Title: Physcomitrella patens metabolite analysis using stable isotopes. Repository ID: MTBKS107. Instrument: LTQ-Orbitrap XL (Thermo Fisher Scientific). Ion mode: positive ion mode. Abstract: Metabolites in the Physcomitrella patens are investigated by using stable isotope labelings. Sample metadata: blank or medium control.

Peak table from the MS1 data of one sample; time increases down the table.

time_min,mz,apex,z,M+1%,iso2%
0.33,152.584,2.0e4,-,-,-
0.33,188.638,2.0e4,-,-,-
0.33,212.986,1.7e4,-,-,-
0.36,158.961,4.0e5,-,-,-
0.36,172.956,3.3e5,-,-,-
0.36,141.959,2.2e5,-,-,-
0.36,173.030,1.8e5,1,7,-
0.36,158.003,1.8e5,-,-,-
0.36,174.953,1.1e5,-,-,-
0.36,471.246,6.5e4,1,22,-
0.36,306.892,4.3e4,-,-,-
0.36,282.910,2.6e4,-,-,-
0.36,140.951,2.3e4,-,-,-
0.36,308.887,1.9e4,-,-,-
0.40,182.985,4.8e5,1,5,-
0.40,190.979,1.2e5,1,6,60
0.40,149.953,6.6e4,-,-,-
0.40,199.029,5.5e4,-,-,-
0.40,194.975,5.2e4,-,-,-
0.40,151.950,4.2e4,1,17,56
0.40,180.951,4.1e4,-,-,-
0.40,191.041,2.0e4,-,-,-
0.44,199.988,2.2e5,-,-,-
0.44,201.008,1.5e5,-,-,-
0.44,204.967,1.0e5,-,-,-
0.44,154.990,8.5e4,-,-,-
0.44,200.996,5.1e4,-,-,-
0.44,147.031,4.8e4,-,-,-
0.44,294.863,3.6e4,-,-,-
0.44,230.946,2.2e4,-,-,-
0.48,245.993,2.4e4,-,-,-
0.48,393.240,1.8e4,1,26,-
0.52,186.956,9.0e5,1,2,-
0.52,169.977,5.1e4,-,-,-
0.52,128.951,3.6e4,-,-,-
0.52,180.990,2.8e4,-,-,-
0.56,227.983,2.4e5,-,-,-
0.56,141.959,1.9e5,-,-,-
0.56,199.975,9.8e4,1,4,-
0.56,304.892,8.9e4,1,6,-
